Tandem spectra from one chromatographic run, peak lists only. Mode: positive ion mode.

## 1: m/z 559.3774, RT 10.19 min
mass | Relative [%]
559.3842 | 100
87.0442 | 17
515.3302 | 11
557.3848 | 10
139.0746 | 7
556.5306 | 7
524.7757 | 7
331.3193 | 7
429.4319 | 6
353.3610 | 5

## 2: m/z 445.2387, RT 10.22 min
mass | Relative [%]
445.2391 | 100
443.2948 | 9
399.2356 | 8
443.3397 | 8
378.9662 | 6
400.2345 | 6
443.1709 | 5
262.1462 | 5
392.3917 | 4
299.0959 | 4

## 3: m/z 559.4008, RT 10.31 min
mass | Relative [%]
87.0443 | 100
556.3739 | 45
556.5682 | 31
557.3538 | 23
515.3223 | 21
557.4005 | 21
183.0607 | 19
516.3212 | 18
143.0887 | 18
88.0434 | 17

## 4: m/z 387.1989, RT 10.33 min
mass | Relative [%]
387.1985 | 100
385.2659 | 25
341.1917 | 11
283.2580 | 7
238.0745 | 7
165.1482 | 7
286.1120 | 6
301.1626 | 5
133.0856 | 5
352.3186 | 5

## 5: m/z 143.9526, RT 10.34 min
mass | Relative [%]
121.9648 | 100
131.9617 | 23
117.9794 | 19
123.9628 | 7
120.0010 | 5

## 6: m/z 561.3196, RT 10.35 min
mass | Relative [%]
561.3259 | 100
559.3840 | 65
559.5185 | 18
457.2773 | 6
137.1312 | 5
125.1333 | 5
421.0282 | 5
369.2464 | 5
543.4013 | 4
365.0940 | 4

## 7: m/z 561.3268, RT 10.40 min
mass | Relative [%]
561.3253 | 100
559.5187 | 60
559.3776 | 58
183.0610 | 12
559.4597 | 12
458.2885 | 7
558.3897 | 7
282.2931 | 6
237.1102 | 5
254.0956 | 5

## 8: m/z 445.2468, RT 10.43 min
mass | Relative [%]
443.2960 | 100
427.3501 | 26
262.0417 | 26
191.1427 | 23
399.0713 | 19
261.1199 | 18
359.0912 | 17
393.1582 | 17

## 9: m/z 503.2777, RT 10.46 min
mass | Relative [%]
503.2825 | 100
500.4803 | 16
457.2775 | 13
501.3531 | 10
399.2184 | 10
201.0056 | 7
438.6590 | 7
262.1763 | 7
462.9922 | 6
416.9037 | 6

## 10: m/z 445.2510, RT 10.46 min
mass | Relative [%]
422.9716 | 100
120.0513 | 91
346.1949 | 91
400.2548 | 91
443.2775 | 86
284.1658 | 69
379.1755 | 66
443.3274 | 66
317.9859 | 63
442.2392 | 54

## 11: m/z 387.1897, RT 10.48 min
mass | Relative [%]
385.2478 | 100
341.1984 | 93
385.2827 | 64
284.3401 | 52
365.1898 | 44
177.1156 | 36
321.1717 | 32

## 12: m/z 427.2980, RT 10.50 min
mass | Relative [%]
427.3007 | 100
90.9779 | 33
408.4603 | 11
239.0647 | 9
345.7125 | 8
258.8925 | 8
168.0766 | 7
301.2198 | 7
369.2610 | 7
371.1665 | 7

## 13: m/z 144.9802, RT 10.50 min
mass | Relative [%]
121.9650 | 100
144.9813 | 27
131.9615 | 18
103.9549 | 3

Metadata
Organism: Homo sapiens
Instrument: maXis
Study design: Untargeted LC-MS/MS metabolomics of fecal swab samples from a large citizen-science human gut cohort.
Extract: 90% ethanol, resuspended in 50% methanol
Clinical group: unhealthy (not otherwise specified)
Material: feces
Study: AmericanGut3K dataset
Accession: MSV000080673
